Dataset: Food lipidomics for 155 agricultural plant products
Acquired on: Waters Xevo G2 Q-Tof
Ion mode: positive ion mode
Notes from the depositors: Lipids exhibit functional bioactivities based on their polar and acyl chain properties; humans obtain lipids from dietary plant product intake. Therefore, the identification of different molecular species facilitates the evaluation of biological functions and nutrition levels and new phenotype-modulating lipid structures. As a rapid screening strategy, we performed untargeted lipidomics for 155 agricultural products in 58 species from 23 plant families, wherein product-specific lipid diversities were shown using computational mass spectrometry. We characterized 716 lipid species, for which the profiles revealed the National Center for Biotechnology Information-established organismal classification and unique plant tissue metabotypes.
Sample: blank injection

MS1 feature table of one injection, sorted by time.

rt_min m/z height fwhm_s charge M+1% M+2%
0.40 226.180 1.0e3 6 - - -
0.40 199.001 7.3e2 2 - - -
0.42 188.961 6.8e2 2 - - -
0.42 228.194 1.2e3 3 - - -
0.43 197.006 9.9e2 2 - - -
0.44 197.001 1.1e3 2 - - -
0.44 228.197 1.1e3 8 1 20 -
0.46 146.980 8.2e2 4 - - -
0.46 182.986 1.1e3 4 - - -
0.49 149.931 8.6e2 3 - - -
0.51 197.001 1.2e3 11 - - -
0.51 255.158 7.9e2 4 - - -
0.52 170.129 6.3e2 5 - - -
0.54 249.206 1.7e3 5 - - -
0.57 155.974 8.3e2 12 - - -
0.58 144.982 1.4e3 20 - - -
0.60 149.932 9.7e2 12 - - -
0.61 182.986 8.0e2 10 - - -
0.62 147.931 1.1e3 10 - - -
0.62 170.125 6.7e2 3 - - -
0.64 171.152 7.6e2 2 - - -
0.66 149.928 8.1e2 4 - - -
0.67 146.981 6.8e2 9 - - -
0.69 190.957 9.7e2 7 - - -
0.72 197.000 1.0e3 3 - - -
0.72 288.289 8.6e2 4 - - -
0.80 190.959 6.3e2 4 - - -
0.81 182.986 8.4e2 5 - - -
0.83 288.288 1.1e3 2 - - -
0.85 288.292 9.1e2 5 - - -
0.85 188.957 8.5e2 3 - - -
0.86 155.973 9.0e2 5 - - -
0.86 190.959 7.1e2 2 - - -
0.87 144.985 1.0e3 2 - - -
0.87 170.128 6.0e2 7 - - -
0.89 190.957 9.4e2 2 - - -
0.89 182.986 8.3e2 4 - - -
0.90 197.001 1.0e3 12 - - -
0.92 153.120 6.6e2 3 - - -
0.93 146.980 6.2e2 3 - - -
0.95 188.959 9.6e2 7 - - -
0.98 147.934 7.4e2 2 - - -
1.00 149.931 8.8e2 2 - - -
1.00 146.980 6.3e2 2 - - -
1.00 190.957 9.2e2 6 - - -
1.01 170.127 9.0e2 1 - - -
1.03 144.982 1.2e3 13 - - -
1.06 188.957 6.8e2 5 - - -
1.06 149.931 1.0e3 4 - - -
1.07 147.931 1.2e3 5 - - -
1.07 147.934 9.3e2 3 - - -
1.08 149.926 1.1e3 2 - - -
1.12 197.002 1.1e3 4 - - -
1.13 155.972 8.5e2 6 - - -
1.16 182.986 9.0e2 14 - - -
1.18 149.932 9.2e2 7 - - -
1.19 188.958 1.1e3 6 - - -
1.19 190.958 1.1e3 9 - - -
1.22 144.983 9.7e2 11 - - -
1.22 197.000 1.0e3 2 - - -
1.25 209.083 7.7e2 4 - - -
1.25 391.281 6.8e2 2 - - -
1.25 144.980 9.0e2 1 - - -
1.27 149.024 3.8e3 6 - - -
1.28 205.083 7.9e2 4 1 9 -
1.30 265.142 8.4e2 7 - - -
1.30 170.129 7.3e2 3 - - -
1.31 196.999 7.3e2 5 - - -
1.31 205.087 9.6e2 6 - - -
1.33 149.931 1.0e3 12 - - -
1.34 147.929 9.6e2 3 - - -
1.35 182.985 7.0e2 9 - - -
1.35 171.152 5.8e2 2 - - -
1.36 170.131 7.2e2 3 - - -
1.37 199.177 6.5e2 2 - - -
1.38 144.983 8.2e2 10 - - -
1.42 147.932 1.1e3 5 - - -
1.45 190.957 8.6e2 10 - - -
1.46 155.975 6.1e2 7 - - -
1.51 188.964 7.2e2 1 - - -
1.51 147.929 6.7e2 2 - - -
1.52 188.956 7.6e2 3 - - -
1.53 190.960 1.0e3 3 - - -
1.55 149.926 8.0e2 2 - - -
1.58 149.936 7.0e2 4 - - -
1.58 147.932 1.2e3 10 - - -
1.58 197.002 9.0e2 4 - - -
1.60 155.976 6.4e2 7 - - -
1.62 188.959 9.9e2 7 - - -
1.65 170.129 6.4e2 5 - - -
1.66 144.983 7.3e2 6 - - -
1.67 197.002 6.2e2 1 - - -
1.69 147.933 1.0e3 7 - - -
1.69 149.932 9.9e2 16 - - -
1.71 149.934 8.3e2 2 - - -
1.72 196.998 7.7e2 7 - - -
1.72 326.379 7.7e2 3 1 23 -
1.75 488.292 7.7e2 1 - - -
1.75 155.978 5.8e2 3 - - -
1.76 144.986 7.5e2 3 - - -
1.78 504.323 1.8e4 4 1 36 6
1.78 545.349 2.3e3 4 1 51 -
1.79 487.295 9.6e3 4 1 32 6
1.79 518.341 1.0e3 5 - - -
1.80 547.355 1.0e3 4 - - -
1.80 518.330 8.5e2 5 - - -
1.83 197.002 7.8e2 8 - - -
1.85 170.129 5.9e2 5 - - -
1.86 147.932 8.4e2 6 - - -
1.88 188.958 7.9e2 4 - - -
1.89 144.980 7.1e2 2 - - -
1.90 190.958 8.1e2 3 - - -
1.91 155.976 7.0e2 2 - - -
1.91 144.983 6.2e2 10 - - -
1.92 190.961 7.5e2 7 - - -
1.92 170.127 5.8e2 2 - - -
1.93 190.954 6.2e2 2 - - -
1.95 190.958 7.9e2 4 - - -
1.96 149.932 1.2e3 10 - - -
1.97 147.934 1.2e3 4 - - -
2.00 170.130 8.7e2 6 - - -
2.03 147.932 9.6e2 6 - - -
2.03 144.979 9.2e2 2 - - -
2.04 144.983 8.1e2 2 - - -
2.04 149.931 1.3e3 7 - - -
2.04 170.131 6.8e2 4 - - -
2.09 182.984 7.6e2 2 - - -
2.09 188.962 6.2e2 2 - - -
2.10 188.958 1.3e3 4 - - -
2.11 197.002 6.5e2 2 - - -
2.12 300.296 5.9e2 4 - - -
2.13 352.321 6.3e2 5 - - -
2.16 566.380 1.8e5 5 1 31 7
2.18 624.438 6.2e2 4 - - -
2.19 184.073 7.0e2 5 - - -
2.27 332.285 6.6e2 4 - - -
2.28 315.252 5.0e4 4 1 21 3
2.28 241.180 4.8e3 4 - - -
2.28 259.191 4.6e3 4 - - -
2.28 301.239 3.9e3 5 - - -
2.28 337.234 1.4e3 3 - - -
2.29 185.119 5.8e2 3 - - -
2.32 300.286 6.6e2 5 - - -
2.35 256.264 1.0e3 1 - - -
2.35 271.279 6.3e2 2 - - -
2.36 197.004 6.1e2 7 - - -
2.36 580.400 9.6e2 3 - - -
2.37 190.959 1.1e3 7 - - -
2.39 300.289 6.0e2 4 - - -
2.40 149.932 1.0e3 6 - - -
2.43 188.959 1.2e3 7 - - -
2.43 147.932 8.6e2 8 - - -
2.46 271.273 6.1e2 11 - - -
2.49 170.132 5.8e2 2 - - -
2.50 282.278 1.1e3 3 - - -
2.51 149.929 8.8e2 2 - - -
2.53 188.959 1.0e3 16 - - -
2.53 170.128 7.6e2 2 - - -
2.54 147.932 1.1e3 19 - - -
2.55 271.277 5.9e2 2 - - -
2.56 567.383 7.4e2 3 1 15 -
2.56 190.963 6.7e2 3 - - -
2.62 190.958 8.8e2 4 - - -
2.62 149.931 1.0e3 18 - - -
2.67 271.279 6.7e2 2 - - -
2.69 228.196 3.7e3 3 1 11 -
2.69 193.157 6.7e2 2 - - -
2.69 211.168 6.9e2 4 - - -
2.70 444.381 6.7e2 2 - - -
2.70 229.203 5.8e2 2 - - -
2.78 338.331 6.5e2 1 - - -
2.78 328.321 1.2e3 7 - - -
2.78 190.959 8.7e2 8 - - -
2.80 190.962 7.5e2 1 - - -
2.83 228.196 4.5e3 3 1 15 -
2.83 244.189 9.8e2 3 - - -
2.83 211.169 7.4e2 1 - - -
2.83 170.129 7.4e2 6 - - -
2.84 193.159 8.2e2 3 - - -
2.84 175.150 8.1e2 4 - - -
2.84 287.219 5.9e2 2 - - -
2.85 284.296 1.2e3 3 1 23 -
2.86 147.935 8.2e2 2 - - -
2.87 328.314 5.9e2 2 1 17 -
2.89 170.124 5.7e2 1 - - -
2.89 566.371 9.0e2 1 - - -
2.90 147.932 1.1e3 9 - - -
2.90 190.958 1.2e3 4 - - -
2.93 310.312 1.8e3 3 1 21 -
2.93 155.975 6.1e2 2 - - -
2.96 149.932 8.4e2 11 - - -
2.97 188.958 9.4e2 12 - - -
2.98 149.025 7.5e2 4 - - -
3.05 170.130 8.0e2 4 - - -
3.06 392.289 5.9e3 4 - - -
3.06 209.080 1.9e3 7 - - -
3.08 414.268 8.1e2 8 1 38 -
3.08 436.345 7.8e2 5 - - -
3.09 450.373 7.1e2 4 - - -
3.09 436.339 6.6e2 7 - - -
3.10 191.071 1.2e3 8 - - -
3.11 391.284 3.2e4 8 1 27 5
3.11 149.024 7.2e3 7 1 6 1
3.11 279.159 5.7e3 8 1 17 3
3.11 167.034 4.7e3 8 - - -
3.11 413.266 2.8e3 6 - - -
3.11 251.128 2.0e3 6 1 15 -
3.11 449.342 8.2e2 7 - - -
3.14 168.039 7.4e2 8 - - -
3.14 170.127 6.6e2 5 - - -
3.16 371.313 3.6e3 5 1 18 -
3.22 149.932 8.6e2 7 - - -
3.23 167.039 1.3e3 3 - - -
3.24 371.312 7.5e2 3 - - -
3.24 371.317 7.5e2 4 - - -
3.24 149.936 6.7e2 2 - - -
3.24 170.130 8.2e2 8 - - -
3.26 188.958 9.3e2 8 - - -
3.28 147.932 1.0e3 6 - - -
3.28 167.037 1.0e3 2 - - -
3.30 190.959 1.1e3 8 - - -
3.33 675.674 2.4e3 2 - - -
3.33 413.279 8.6e2 3 - - -
3.34 338.341 4.2e4 3 1 26 4
3.34 676.678 2.1e3 3 - - -
3.34 321.316 2.0e3 3 - - -
3.36 279.158 6.9e2 4 - - -
3.39 392.293 8.0e2 5 1 23 -
3.42 147.930 6.3e2 5 - - -
3.44 167.035 8.4e2 17 - - -
3.45 293.175 3.3e3 9 - - -
3.48 441.297 4.4e3 10 - - -
3.48 478.380 1.6e3 5 - - -
3.48 457.273 1.3e3 7 - - -
3.48 392.285 8.7e2 13 - - -
3.48 294.180 7.0e2 5 1 12 -
3.48 506.374 6.2e2 3 1 30 -
3.49 450.360 1.1e3 7 - - -
3.49 464.369 1.1e3 7 - - -
3.49 251.130 6.8e2 3 - - -
3.49 336.231 5.7e2 4 - - -
3.49 419.315 6.4e4 8 1 31 5
3.49 859.609 2.4e3 6 1 49 -
3.49 854.646 1.3e3 7 1 53 -
3.49 464.375 9.9e2 7 - - -
3.50 335.221 3.7e3 6 - - -
3.50 275.165 3.3e3 6 - - -
3.50 477.368 1.3e3 11 - - -
3.50 442.299 1.2e3 6 1 14 -
3.50 127.150 6.4e2 5 - - -
3.52 209.082 8.9e2 9 - - -
3.54 478.397 7.4e2 4 - - -
3.55 149.024 3.9e3 8 1 7 -
3.55 191.072 8.3e2 10 1 20 -
3.56 251.127 8.6e2 6 - - -
3.64 167.037 7.4e2 2 - - -
3.64 188.959 9.5e2 5 - - -
3.65 171.149 5.9e2 2 - - -
3.65 170.128 1.1e3 5 - - -
3.67 147.932 1.0e3 4 - - -
3.67 279.158 5.8e2 2 - - -
3.69 340.358 5.8e3 3 1 28 -
3.69 149.932 1.1e3 7 - - -
3.70 366.377 8.8e2 2 - - -
3.73 279.160 7.6e2 3 - - -
3.76 170.128 1.1e3 8 - - -
3.76 792.557 7.9e2 3 - - -
3.78 427.377 4.7e3 4 - - -
3.79 792.570 6.5e2 1 - - -
3.80 428.381 1.6e3 3 - - -
3.81 167.035 8.2e2 8 - - -
3.82 447.344 2.0e3 3 1 43 -
3.82 190.959 1.2e3 13 - - -
3.83 147.932 1.1e3 13 - - -
3.83 338.337 6.7e2 5 - - -
3.84 170.133 1.1e3 3 - - -
3.84 338.343 5.6e2 6 - - -
3.85 149.024 9.7e2 4 - - -
3.85 188.959 9.7e2 17 - - -
3.90 170.128 7.5e2 3 - - -
3.93 445.122 6.1e2 3 - - -
3.94 392.288 5.6e2 2 - - -
3.95 149.932 1.1e3 14 - - -
3.95 147.931 1.1e3 2 - - -
3.96 170.131 1.1e3 4 - - -
3.98 147.933 1.2e3 2 - - -
3.99 427.377 7.9e2 4 - - -
4.01 167.038 6.1e2 2 - - -
4.03 170.129 7.8e2 7 - - -
4.03 190.956 1.1e3 2 - - -
4.05 188.961 9.1e2 3 - - -
4.06 190.958 8.8e2 1 - - -
4.06 167.035 6.7e2 3 - - -
4.07 149.932 8.4e2 2 - - -
4.11 190.957 7.8e2 1 - - -
4.12 149.022 6.4e2 3 - - -
4.14 188.956 8.4e2 2 - - -
4.14 190.958 7.5e2 2 - - -
4.17 147.929 1.1e3 21 - - -
4.19 149.024 6.1e2 4 - - -
4.21 190.956 1.2e3 17 - - -
4.22 392.291 5.8e2 3 - - -
4.23 170.129 7.0e2 4 - - -
4.23 149.021 7.0e2 2 - - -
4.23 279.154 6.2e2 2 - - -
4.24 690.502 5.8e2 1 - - -
4.25 149.929 1.3e3 18 - - -
4.25 509.506 1.1e3 2 1 41 -
4.27 149.023 6.1e2 5 - - -
4.29 509.500 7.9e2 2 - - -
4.35 338.340 5.7e2 3 - - -
4.38 149.927 9.4e2 4 - - -
4.40 536.170 1.4e3 3 - - -
4.41 537.168 9.7e2 3 - - -
4.42 190.960 7.0e2 3 - - -
4.42 392.288 5.6e2 7 - - -
4.42 170.127 1.1e3 10 - - -
4.45 391.283 2.2e3 48 - - -
4.46 149.024 6.4e2 2 - - -
4.56 149.022 7.4e2 5 - - -
4.59 147.931 1.0e3 12 - - -
4.59 190.957 1.1e3 5 - - -
4.62 149.930 1.3e3 6 - - -
4.62 188.956 9.9e2 8 - - -
4.66 537.534 2.2e4 5 1 47 8
4.66 595.585 3.4e3 3 - - -
4.67 596.597 1.5e3 5 - - -
4.75 149.930 8.9e2 4 - - -
4.75 147.926 8.5e2 1 - - -
4.76 188.956 1.0e3 4 - - -
4.76 190.956 1.1e3 4 - - -
4.80 188.960 7.4e2 3 - - -
4.81 170.128 1.0e3 10 - - -
4.82 149.024 1.0e3 4 - - -
4.86 147.931 1.0e3 11 - - -
4.86 188.956 9.6e2 5 - - -
4.87 1194.823 1.1e3 4 1 86 63
4.89 149.022 6.2e2 3 - - -
4.90 610.186 1.3e3 4 - - -
4.91 190.956 9.6e2 1 - - -
4.92 149.931 1.1e3 5 - - -
4.92 149.024 7.5e2 2 - - -
4.95 190.957 1.0e3 2 - - -
4.96 149.931 1.1e3 5 - - -
4.96 188.960 7.2e2 5 - - -
4.96 170.131 9.5e2 2 - - -
4.97 188.957 1.0e3 6 - - -
4.98 147.927 1.3e3 1 - - -
4.99 147.934 7.4e2 3 - - -
5.00 147.930 6.7e2 2 - - -
5.02 708.517 9.8e2 3 - - -
5.03 750.520 1.1e3 4 - - -
5.03 694.492 8.6e2 5 - - -
5.03 751.544 6.8e2 2 - - -
5.03 736.519 6.3e2 4 - - -
5.04 663.453 3.0e4 5 1 45 13
5.04 721.506 6.4e3 4 1 63 17
5.04 685.441 7.0e2 3 1 54 -
5.04 810.570 5.8e2 4 1 68 -
5.05 680.480 6.6e3 5 1 44 -
5.05 685.431 7.7e2 4 1 49 -
5.05 1342.938 7.2e2 3 1 99 42
5.06 796.564 7.5e2 2 1 55 -
5.08 392.289 5.7e2 4 - - -
5.13 565.565 1.8e4 5 1 46 8
5.13 623.620 3.0e3 5 - - -
5.13 712.687 6.0e2 4 1 60 -
5.19 149.027 6.3e2 2 - - -
5.21 170.131 9.9e2 5 - - -
5.22 190.960 7.8e2 3 - - -
5.22 893.535 5.6e2 4 1 60 -
5.24 188.959 1.1e3 6 - - -
5.25 892.532 5.7e2 5 - - -
5.28 190.958 1.1e3 10 - - -
5.29 170.128 9.6e2 9 - - -
5.31 188.956 1.4e3 1 - - -
5.31 147.932 1.2e3 14 - - -
5.39 149.933 1.0e3 7 - - -
5.39 391.284 1.9e3 24 - - -
5.43 147.930 9.5e2 2 - - -
5.47 149.024 9.2e2 2 - - -
5.49 170.132 1.1e3 3 - - -
5.51 147.932 1.3e3 5 - - -
5.51 149.026 6.2e2 4 - - -
5.51 171.149 7.1e2 4 - - -
5.53 188.959 9.3e2 13 - - -
5.55 170.129 8.9e2 4 - - -
5.58 170.130 9.5e2 5 - - -
5.61 593.597 5.3e3 4 1 37 -
5.61 651.648 9.6e2 4 - - -
5.62 594.608 1.9e3 3 - - -
5.67 190.959 1.2e3 19 - - -
5.68 170.130 1.2e3 6 - - -
5.69 149.932 1.3e3 20 - - -
5.69 714.498 6.1e2 2 - - -
5.71 188.961 8.0e2 2 - - -
5.71 690.504 6.7e2 2 - - -
5.71 170.126 8.3e2 2 - - -
5.72 391.285 1.7e3 10 - - -
5.73 188.958 1.0e3 5 - - -
